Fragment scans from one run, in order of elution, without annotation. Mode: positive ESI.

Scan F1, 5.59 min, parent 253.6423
'146.049': 18, '176.073': 16, '186.140': 23, '204.084': 23, '206.115': 32, '209.081': 23, '224.124': 85, '225.128': 28, '232.113': 57, '233.131': 100, '237.156': 20, '242.136': 82, '244.131': 28, '251.136': 69

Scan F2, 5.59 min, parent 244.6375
'121.100': 4, '128.992': 5, '157.099': 4, '196.090': 4, '197.102': 5, '206.114': 12, '215.118': 15, '224.124': 48, '232.768': 4, '233.127': 90, '234.115': 4, '238.252': 4, '242.134': 100, '243.131': 6

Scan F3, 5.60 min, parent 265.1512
'157.102': 6, '169.071': 6, '170.081': 7, '193.052': 7, '206.114': 26, '215.117': 17, '224.124': 99, '233.072': 6, '233.129': 75, '242.135': 100, '243.135': 7, '251.140': 12, '254.144': 27, '263.149': 7

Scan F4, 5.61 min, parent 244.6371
'163.070': 4, '188.092': 4, '193.103': 3, '203.100': 5, '206.109': 6, '215.113': 8, '223.937': 4, '224.124': 33, '225.082': 4, '226.128': 5, '232.116': 5, '233.130': 63, '241.122': 5, '242.134': 100

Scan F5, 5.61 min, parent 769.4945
'159.115': 4, '245.150': 3, '247.171': 3, '279.231': 34, '280.238': 6, '337.255': 5, '355.263': 100, '356.267': 24, '357.271': 3, '373.274': 90, '374.276': 21, '375.283': 3, '391.284': 9, '392.291': 3

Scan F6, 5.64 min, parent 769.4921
'159.117': 5, '213.163': 5, '245.153': 5, '247.169': 5, '279.230': 34, '280.235': 4, '337.253': 4, '355.262': 99, '356.264': 23, '357.275': 6, '373.273': 100, '374.276': 31, '375.286': 5, '391.285': 11

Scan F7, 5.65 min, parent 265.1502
'109.106': 22, '163.078': 9, '183.087': 19, '196.099': 15, '197.105': 9, '215.118': 27, '224.124': 82, '224.815': 9, '225.133': 12, '233.128': 71, '233.252': 14, '242.134': 100, '254.146': 20, '263.148': 17

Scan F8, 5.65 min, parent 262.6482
'83.044': 6, '119.087': 10, '131.977': 9, '170.076': 10, '184.099': 7, '203.072': 8, '224.122': 61, '233.128': 41, '240.104': 8, '242.135': 100, '251.137': 17, '254.142': 12, '255.219': 8, '261.133': 17

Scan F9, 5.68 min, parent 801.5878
'173.133': 5, '261.182': 5, '273.186': 5, '337.254': 10, '355.262': 99, '356.265': 26, '357.272': 5, '373.272': 100, '374.278': 24, '389.265': 8, '391.208': 6, '391.282': 21, '392.289': 5, '409.290': 5

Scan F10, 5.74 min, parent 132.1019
'86.096': 71, '87.100': 20, '104.046': 7, '109.025': 9, '132.100': 100

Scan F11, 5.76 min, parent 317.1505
'154.999': 14, '162.138': 12, '165.123': 13, '179.036': 13, '180.102': 100, '181.105': 21, '204.037': 11, '222.046': 46, '224.096': 13, '240.051': 32, '241.171': 12, '245.236': 16, '303.169': 31, '306.154': 13

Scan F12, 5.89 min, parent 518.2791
'395.231': 15, '401.349': 10, '413.232': 32, '414.236': 14, '431.246': 42, '432.252': 13, '447.240': 9, '449.256': 43, '450.265': 20, '467.268': 46, '468.269': 11, '495.262': 100, '496.265': 20, '497.275': 10

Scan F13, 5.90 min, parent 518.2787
'395.224': 23, '401.344': 7, '413.237': 44, '414.236': 17, '431.246': 66, '432.246': 12, '449.256': 47, '467.268': 24, '468.268': 7, '495.261': 100, '496.270': 11, '501.355': 8, '515.292': 7, '516.345': 15

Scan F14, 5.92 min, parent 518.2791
'413.238': 32, '414.238': 9, '431.245': 37, '432.246': 12, '449.259': 41, '450.259': 10, '467.265': 33, '468.261': 7, '477.258': 7, '495.262': 100, '496.266': 10, '500.307': 6, '502.351': 7, '515.348': 8

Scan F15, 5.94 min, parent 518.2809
'413.239': 32, '431.249': 53, '432.242': 15, '449.256': 73, '450.268': 17, '465.247': 12, '467.270': 48, '477.253': 19, '495.263': 100, '496.273': 35, '513.273': 11, '515.318': 16, '516.265': 14, '516.373': 14

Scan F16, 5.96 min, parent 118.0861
'117.069': 12, '117.560': 6, '118.051': 11, '118.086': 100

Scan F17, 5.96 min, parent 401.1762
'135.119': 9, '145.098': 6, '161.127': 7, '175.149': 10, '181.120': 6, '247.167': 12, '285.208': 8, '287.194': 8, '365.253': 8, '383.324': 13, '399.167': 6, '399.239': 8, '399.317': 8, '401.180': 100

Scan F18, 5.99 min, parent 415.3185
'118.087': 27, '119.087': 33, '133.103': 35, '145.102': 34, '183.116': 27, '187.146': 41, '189.163': 32, '221.154': 30, '357.274': 99, '395.291': 69, '396.296': 33, '397.305': 58, '413.272': 76, '413.296': 100

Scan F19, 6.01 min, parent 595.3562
'180.101': 100, '188.069': 20, '228.171': 8, '279.230': 13, '303.171': 25, '305.182': 28, '337.262': 9, '541.338': 12, '559.346': 8, '560.354': 12, '561.324': 8, '577.369': 10, '593.344': 19, '595.348': 27

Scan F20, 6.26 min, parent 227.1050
'93.068': 10, '117.072': 15, '121.065': 10, '139.103': 13, '153.071': 17, '165.069': 19, '166.073': 11, '167.044': 10, '177.072': 10, '211.192': 11, '215.118': 12, '218.104': 9, '224.130': 14, '227.103': 100

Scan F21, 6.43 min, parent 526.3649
'109.106': 6, '132.100': 6, '142.026': 100, '147.115': 7, '161.130': 9, '355.266': 9, '367.332': 11, '368.331': 6, '385.340': 14, '404.174': 6, '487.352': 7, '507.285': 7, '523.319': 6, '524.353': 12

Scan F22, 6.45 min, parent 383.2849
'97.105': 57, '128.064': 88, '145.100': 67, '161.135': 100, '187.150': 63, '255.170': 59, '287.230': 55, '329.245': 61, '345.245': 96, '347.247': 63, '363.259': 61, '365.270': 78, '365.700': 61, '381.258': 95

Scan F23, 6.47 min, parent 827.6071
'319.244': 5, '337.252': 10, '355.260': 35, '373.271': 38, '374.274': 12, '383.293': 23, '384.300': 9, '401.307': 28, '419.312': 5, '437.133': 5, '437.192': 100, '438.191': 17, '439.199': 7, '827.615': 4

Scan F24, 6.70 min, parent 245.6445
'121.100': 14, '150.060': 10, '167.962': 13, '171.093': 11, '187.146': 11, '193.041': 10, '199.072': 10, '213.168': 10, '223.099': 11, '225.132': 24, '229.160': 10, '234.136': 100, '237.144': 18, '243.141': 11

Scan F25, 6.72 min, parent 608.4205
'357.278': 100, '358.280': 26, '395.227': 17, '413.236': 37, '414.236': 9, '431.245': 34, '432.249': 14, '433.250': 7, '447.241': 8, '449.255': 56, '450.266': 9, '467.267': 27, '599.417': 8, '608.421': 98

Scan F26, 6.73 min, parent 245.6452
'81.072': 13, '167.037': 13, '170.084': 14, '185.136': 13, '211.141': 14, '216.133': 15, '224.749': 20, '225.134': 50, '234.140': 100, '235.138': 21, '236.139': 13, '236.278': 12, '237.091': 18, '237.138': 36

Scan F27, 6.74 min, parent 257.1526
'81.071': 9, '107.083': 11, '164.077': 9, '178.095': 10, '207.055': 11, '216.122': 13, '225.131': 100, '231.093': 9, '233.126': 22, '234.138': 73, '237.139': 16, '243.139': 24, '246.146': 48, '255.153': 14

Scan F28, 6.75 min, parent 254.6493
'83.086': 12, '109.099': 14, '168.081': 7, '170.077': 13, '171.084': 7, '177.084': 7, '178.096': 16, '184.092': 9, '216.124': 23, '217.071': 8, '225.130': 58, '234.138': 100, '243.145': 17, '246.144': 12

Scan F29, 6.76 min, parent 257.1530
'93.071': 12, '109.101': 9, '135.116': 8, '178.093': 14, '184.095': 12, '216.129': 10, '225.133': 95, '234.137': 95, '235.135': 7, '237.142': 41, '243.144': 25, '246.146': 100, '251.094': 7, '255.151': 15

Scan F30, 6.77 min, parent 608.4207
'357.277': 100, '358.281': 27, '395.226': 12, '413.235': 31, '414.244': 5, '431.245': 43, '432.255': 9, '447.244': 8, '449.257': 44, '450.259': 20, '467.266': 23, '599.415': 7, '599.915': 11, '608.421': 83

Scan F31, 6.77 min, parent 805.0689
'329.244': 5, '357.277': 52, '358.281': 12, '410.325': 13, '411.216': 5, '413.265': 17, '415.280': 100, '416.285': 22, '433.292': 17, '449.258': 9, '608.419': 37, '608.923': 28, '609.422': 12, '785.590': 5

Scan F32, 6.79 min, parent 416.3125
'119.085': 10, '135.080': 6, '147.113': 4, '149.134': 4, '161.135': 5, '221.150': 4, '339.266': 6, '355.261': 5, '357.233': 6, '357.277': 100, '358.280': 25, '359.283': 5, '373.272': 4, '375.288': 9

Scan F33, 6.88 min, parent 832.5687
'268.261': 3, '299.257': 41, '300.259': 6, '357.277': 4, '379.225': 2, '422.264': 9, '437.191': 9, '440.276': 100, '441.278': 24, '442.279': 3

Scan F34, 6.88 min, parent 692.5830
'211.200': 2, '252.269': 9, '264.268': 6, '282.278': 100, '283.282': 15, '300.288': 97, '301.292': 17, '357.277': 10

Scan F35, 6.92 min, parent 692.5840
'252.270': 13, '264.261': 4, '279.229': 4, '282.278': 100, '283.284': 12, '300.288': 89, '301.289': 17, '307.261': 5, '357.276': 6, '358.285': 5, '375.283': 6, '489.232': 4, '494.320': 4, '690.359': 5

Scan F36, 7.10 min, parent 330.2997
'75.063': 13, '79.056': 20, '91.059': 14, '136.086': 16, '210.141': 13, '219.119': 17, '243.211': 13, '264.127': 14, '294.281': 22, '309.172': 14, '312.287': 20, '315.235': 40, '328.322': 17, '330.302': 100

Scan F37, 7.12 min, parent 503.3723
'126.022': 8, '264.268': 9, '361.274': 24, '362.273': 9, '457.232': 9, '470.361': 14, '485.354': 17, '487.285': 31, '500.277': 12, '500.378': 8, '501.287': 23, '501.323': 33, '501.354': 33, '503.365': 100

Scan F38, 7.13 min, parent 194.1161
'107.048': 6, '131.040': 14, '135.044': 22, '194.119': 100

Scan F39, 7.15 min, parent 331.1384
'102.966': 72, '111.026': 43, '123.025': 33, '135.030': 46, '137.057': 47, '167.097': 35, '207.152': 45, '261.127': 40, '279.141': 34, '282.277': 39, '313.123': 100, '314.131': 47, '315.245': 63, '331.138': 72

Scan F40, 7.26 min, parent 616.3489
'145.089': 8, '169.104': 9, '193.025': 9, '268.057': 10, '286.067': 76, '287.067': 8, '361.197': 7, '363.212': 7, '410.340': 7, '427.200': 7, '532.295': 9, '580.206': 14, '613.384': 13, '616.346': 100

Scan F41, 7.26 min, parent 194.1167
'107.075': 11, '123.041': 15, '131.075': 12, '135.043': 24, '194.115': 100

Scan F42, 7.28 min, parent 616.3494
'184.041': 12, '225.013': 12, '243.023': 19, '265.188': 15, '286.066': 100, '313.272': 11, '326.214': 10, '345.177': 9, '420.251': 12, '613.341': 14, '613.368': 13, '614.361': 14, '614.428': 11, '616.347': 92

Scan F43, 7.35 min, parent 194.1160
'91.058': 9, '95.083': 11, '123.079': 13, '131.040': 10, '135.042': 27, '137.093': 9, '146.954': 8, '149.015': 7, '155.036': 11, '170.097': 14, '175.101': 7, '194.119': 100

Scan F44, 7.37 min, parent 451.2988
'81.072': 5, '109.101': 4, '149.135': 4, '162.024': 10, '179.050': 27, '216.065': 7, '282.276': 12, '313.272': 100, '314.280': 20, '393.237': 7, '436.279': 18, '437.276': 7, '449.291': 5, '451.298': 13

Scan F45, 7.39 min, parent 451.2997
'81.070': 4, '155.009': 2, '162.023': 2, '179.049': 6, '216.058': 2, '282.278': 10, '313.273': 100, '314.278': 12, '393.238': 6, '436.281': 15, '437.291': 3, '451.301': 2

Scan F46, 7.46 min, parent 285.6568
'139.004': 52, '162.057': 52, '172.209': 50, '184.073': 58, '198.218': 56, '210.968': 61, '213.115': 52, '213.130': 61, '229.058': 50, '240.103': 70, '265.132': 100, '266.279': 55, '268.156': 70, '277.158': 80

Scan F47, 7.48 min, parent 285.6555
'79.964': 74, '81.072': 56, '136.932': 54, '145.125': 63, '159.045': 63, '166.068': 58, '178.054': 67, '184.070': 54, '205.153': 56, '213.032': 49, '245.146': 51, '263.159': 54, '274.137': 54, '277.150': 100

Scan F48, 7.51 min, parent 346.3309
'106.075': 10, '121.096': 12, '137.065': 12, '158.991': 10, '193.119': 12, '280.305': 13, '285.185': 12, '300.285': 27, '310.313': 57, '311.317': 12, '326.322': 11, '328.318': 24, '344.310': 20, '346.327': 100

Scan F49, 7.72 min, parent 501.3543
'104.111': 7, '135.115': 4, '161.130': 4, '313.272': 9, '339.278': 6, '390.256': 4, '449.247': 4, '463.367': 4, '482.329': 5, '498.413': 5, '499.304': 5, '499.341': 12, '499.378': 7, '501.355': 100

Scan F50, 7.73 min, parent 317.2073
'81.067': 15, '135.116': 14, '149.011': 10, '184.042': 18, '216.140': 10, '243.129': 12, '275.180': 12, '285.290': 10, '294.751': 11, '299.265': 10, '299.785': 10, '300.264': 10, '315.305': 28, '317.205': 100

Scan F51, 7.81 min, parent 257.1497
'135.118': 7, '149.010': 10, '166.063': 9, '167.025': 5, '177.007': 7, '184.019': 7, '190.043': 9, '192.956': 5, '199.143': 7, '201.091': 6, '222.164': 14, '223.046': 10, '224.133': 10, '257.153': 100

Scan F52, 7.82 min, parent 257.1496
'100.077': 9, '154.940': 10, '172.949': 8, '183.045': 8, '184.984': 6, '191.176': 8, '215.079': 8, '219.170': 6, '231.059': 6, '238.105': 11, '238.254': 9, '239.142': 7, '240.154': 7, '257.148': 100

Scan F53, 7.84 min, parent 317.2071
'84.046': 8, '99.082': 10, '128.103': 8, '165.162': 7, '175.068': 7, '181.020': 9, '215.173': 7, '226.944': 11, '229.121': 9, '237.080': 8, '265.158': 7, '299.189': 8, '315.314': 13, '317.204': 100

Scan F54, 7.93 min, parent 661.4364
'161.040': 2, '183.151': 3, '229.153': 100, '230.156': 9, '231.159': 3, '258.087': 3, '389.188': 4, '659.412': 4, '661.437': 36

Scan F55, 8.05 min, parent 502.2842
'397.237': 7, '398.249': 12, '415.255': 21, '433.259': 62, '434.257': 10, '451.171': 7, '451.272': 100, '452.274': 21, '453.295': 8, '479.271': 38, '480.273': 8, '499.341': 79, '500.344': 24, '500.394': 13

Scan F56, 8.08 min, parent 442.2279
'147.076': 7, '147.115': 4, '149.092': 6, '161.129': 4, '165.088': 10, '175.068': 7, '184.075': 5, '193.036': 5, '215.145': 6, '361.261': 4, '369.219': 6, '425.275': 5, '440.334': 5, '442.225': 100

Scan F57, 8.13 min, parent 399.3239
'85.031': 22, '119.086': 21, '133.102': 13, '135.113': 15, '147.115': 17, '149.131': 24, '161.139': 14, '169.122': 14, '189.165': 21, '215.178': 23, '359.295': 18, '360.298': 26, '397.309': 17, '399.328': 100

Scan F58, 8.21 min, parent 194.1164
'113.940': 15, '135.048': 32, '168.945': 11, '170.006': 9, '182.127': 17, '194.119': 100

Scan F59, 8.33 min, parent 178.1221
'81.072': 94, '119.047': 46, '120.054': 86, '121.063': 100, '125.108': 80, '135.035': 60, '153.933': 51

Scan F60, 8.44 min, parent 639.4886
'121.099': 8, '133.105': 8, '135.118': 9, '184.078': 9, '189.106': 8, '321.211': 26, '322.210': 14, '339.220': 100, '340.219': 15, '357.231': 85, '358.239': 16, '375.244': 29, '637.424': 10, '639.493': 64

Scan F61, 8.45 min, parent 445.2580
'81.071': 21, '135.084': 17, '135.119': 21, '149.098': 76, '159.119': 33, '175.078': 15, '197.080': 100, '211.092': 14, '251.130': 33, '277.139': 15, '287.167': 15, '332.270': 20, '443.306': 15, '445.257': 21

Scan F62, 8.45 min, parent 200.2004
'83.089': 11, '123.113': 15, '131.995': 8, '163.147': 7, '170.102': 12, '171.088': 9, '178.115': 17, '189.009': 8, '200.197': 100

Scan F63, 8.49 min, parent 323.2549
'85.105': 10, '121.098': 14, '125.095': 11, '127.079': 11, '135.111': 23, '153.130': 11, '184.075': 11, '223.205': 10, '265.247': 37, '283.261': 100, '290.679': 10, '321.200': 13, '321.235': 48, '323.253': 77

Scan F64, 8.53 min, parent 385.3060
'81.071': 18, '135.115': 13, '149.065': 12, '163.148': 18, '203.176': 11, '229.153': 11, '235.170': 10, '241.197': 14, '243.199': 13, '249.183': 12, '260.048': 11, '339.218': 14, '375.242': 14, '385.303': 100

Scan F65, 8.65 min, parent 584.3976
'137.057': 8, '179.068': 11, '199.046': 11, '417.378': 12, '445.357': 9, '461.344': 8, '566.384': 100, '567.389': 46, '568.386': 10, '581.424': 8, '582.350': 12, '582.389': 12, '582.894': 13, '584.402': 33

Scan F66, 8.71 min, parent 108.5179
'87.004': 11, '89.507': 11, '93.607': 8, '93.774': 7, '93.886': 6, '97.515': 13, '98.512': 100

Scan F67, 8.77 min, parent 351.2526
'93.071': 13, '111.077': 13, '169.085': 12, '203.181': 11, '254.012': 13, '293.203': 11, '318.677': 12, '319.169': 12, '331.178': 36, '331.785': 14, '341.689': 14, '349.138': 12, '349.268': 11, '351.248': 100

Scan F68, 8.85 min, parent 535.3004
'81.072': 5, '87.046': 4, '99.119': 4, '133.084': 4, '135.119': 6, '176.991': 5, '184.076': 10, '195.004': 7, '341.307': 17, '517.390': 4, '532.351': 7, '532.386': 7, '533.383': 13, '535.300': 100

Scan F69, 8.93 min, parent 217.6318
'79.056': 17, '81.072': 21, '123.118': 6, '131.001': 56, '133.929': 8, '134.998': 8, '146.996': 9, '149.014': 78, '150.019': 16, '166.991': 9, '167.022': 35, '197.121': 60, '202.147': 8, '206.123': 100

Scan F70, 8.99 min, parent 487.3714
'95.084': 3, '221.152': 3, '223.167': 3, '277.231': 3, '292.216': 3, '319.195': 3, '361.303': 3, '484.371': 3, '484.413': 3, '485.047': 3, '485.232': 3, '485.284': 5, '485.324': 25, '487.368': 100

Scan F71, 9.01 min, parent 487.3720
'89.054': 2, '197.079': 2, '251.203': 3, '265.191': 3, '310.217': 2, '313.275': 3, '329.247': 3, '413.001': 2, '443.270': 4, '471.350': 3, '485.238': 2, '485.287': 8, '485.359': 11, '487.368': 100

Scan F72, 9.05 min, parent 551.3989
'131.004': 6, '149.011': 4, '197.119': 6, '206.121': 7, '243.139': 4, '319.197': 5, '337.202': 27, '374.257': 100, '374.758': 38, '375.259': 16, '375.754': 4, '376.265': 4, '549.377': 5, '551.396': 14

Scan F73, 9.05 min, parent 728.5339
'131.001': 3, '197.119': 2, '243.137': 2, '319.194': 3, '337.205': 10, '338.208': 3, '374.258': 27, '374.761': 21, '375.263': 6, '377.265': 100, '378.267': 17, '551.396': 17, '551.901': 13, '552.402': 4

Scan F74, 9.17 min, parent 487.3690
'138.068': 10, '165.042': 9, '234.085': 16, '234.109': 9, '327.217': 8, '329.204': 9, '340.293': 8, '374.260': 9, '457.309': 10, '469.361': 10, '479.779': 10, '484.245': 9, '485.291': 57, '485.327': 100

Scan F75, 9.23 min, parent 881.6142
'201.121': 29, '229.117': 32, '342.201': 20, '354.315': 18, '381.328': 67, '382.330': 21, '423.352': 39, '451.354': 32, '523.391': 30, '540.401': 19, '564.439': 25, '750.521': 22, '751.514': 22, '881.612': 100

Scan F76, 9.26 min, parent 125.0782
'84.959': 37, '85.044': 28, '112.944': 18, '115.967': 22, '122.069': 36, '125.076': 100

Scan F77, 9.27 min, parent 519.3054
'184.076': 23, '219.064': 12, '251.027': 10, '374.266': 10, '429.200': 10, '443.318': 11, '480.275': 11, '484.348': 10, '485.358': 15, '499.338': 34, '500.372': 10, '516.394': 16, '517.347': 35, '519.307': 100

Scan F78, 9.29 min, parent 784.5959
'337.205': 11, '352.295': 9, '357.278': 10, '366.317': 18, '381.325': 39, '382.333': 11, '523.392': 48, '524.400': 14, '540.416': 20, '541.427': 11, '766.583': 100, '767.582': 46, '781.448': 8, '781.549': 8

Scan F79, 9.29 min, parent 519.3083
'121.099': 14, '195.004': 19, '223.168': 16, '233.202': 12, '234.896': 12, '251.024': 11, '258.237': 12, '462.271': 12, '480.286': 14, '503.418': 17, '516.376': 18, '517.287': 15, '517.344': 57, '519.307': 100

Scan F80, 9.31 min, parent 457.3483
'79.055': 4, '84.081': 5, '97.103': 4, '115.036': 8, '129.054': 6, '161.141': 5, '163.114': 5, '271.123': 5, '281.141': 6, '329.050': 5, '367.266': 5, '455.258': 5, '455.339': 4, '457.349': 100

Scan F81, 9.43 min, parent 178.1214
'91.055': 7, '119.050': 17, '150.009': 5, '178.120': 100

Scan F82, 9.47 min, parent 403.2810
'81.076': 8, '86.098': 7, '118.089': 9, '123.045': 7, '126.032': 28, '149.137': 10, '236.138': 6, '245.145': 6, '329.208': 8, '350.342': 7, '384.679': 9, '401.289': 17, '401.308': 18, '403.282': 100

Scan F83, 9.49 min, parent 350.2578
'74.977': 9, '121.035': 9, '167.023': 12, '219.200': 8, '231.146': 10, '313.202': 19, '313.271': 16, '327.165': 11, '329.160': 8, '331.219': 19, '331.293': 15, '331.370': 9, '336.770': 9, '350.256': 100

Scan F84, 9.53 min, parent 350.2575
'81.072': 12, '85.098': 5, '131.000': 11, '149.013': 7, '231.141': 18, '295.195': 8, '313.203': 11, '313.271': 12, '314.277': 6, '331.219': 33, '331.280': 15, '332.213': 6, '335.202': 7, '350.257': 100

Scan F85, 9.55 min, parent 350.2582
'97.104': 8, '112.032': 8, '119.010': 6, '119.083': 5, '131.002': 22, '224.053': 6, '231.141': 10, '284.124': 5, '295.195': 15, '313.200': 18, '313.264': 6, '327.156': 5, '331.215': 45, '350.258': 100

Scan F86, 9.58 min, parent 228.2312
'86.104': 5, '125.136': 5, '131.003': 11, '132.005': 5, '132.998': 4, '134.971': 5, '140.156': 3, '145.930': 6, '149.018': 5, '163.948': 4, '167.028': 6, '168.986': 4, '183.065': 4, '228.229': 100

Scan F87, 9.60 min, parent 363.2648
'112.029': 14, '121.042': 7, '149.011': 11, '204.054': 8, '223.051': 23, '313.209': 8, '321.214': 10, '329.213': 7, '331.218': 9, '332.225': 8, '334.200': 7, '339.218': 19, '357.231': 7, '363.264': 100

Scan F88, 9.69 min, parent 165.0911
'109.077': 16, '120.049': 16, '120.082': 21, '122.073': 10, '124.087': 31, '137.097': 17, '138.102': 7, '143.996': 13, '149.079': 10, '162.009': 9, '165.092': 100

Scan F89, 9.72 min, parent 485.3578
'133.102': 2, '197.085': 5, '237.201': 1, '290.183': 1, '321.273': 5, '322.280': 3, '465.349': 1, '469.291': 1, '469.341': 1, '482.286': 2, '482.352': 2, '482.394': 1, '483.375': 13, '485.359': 100

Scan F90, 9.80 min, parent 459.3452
'85.031': 40, '107.087': 15, '135.078': 23, '135.114': 17, '165.089': 100, '205.118': 25, '355.197': 21, '413.235': 18, '414.347': 16, '441.335': 39, '456.399': 34, '457.349': 62, '457.408': 36, '459.350': 98

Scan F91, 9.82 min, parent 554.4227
'97.099': 5, '112.030': 4, '244.148': 7, '339.218': 17, '339.288': 7, '340.216': 5, '357.225': 6, '376.274': 100, '376.776': 55, '378.280': 5, '395.235': 5, '397.797': 5, '551.380': 6, '554.421': 25

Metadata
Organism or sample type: Mus musculus
Mass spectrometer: maXis
Antibiotics: none
Treatment: high-fat diet
Health: FVB, NASH driven HCC, no IgA
Method: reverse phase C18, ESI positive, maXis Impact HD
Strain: FVB
Material: feces
Extract: ethanol-water (9:1)
Time: 5 months
Genotype: Iga knockout
Study: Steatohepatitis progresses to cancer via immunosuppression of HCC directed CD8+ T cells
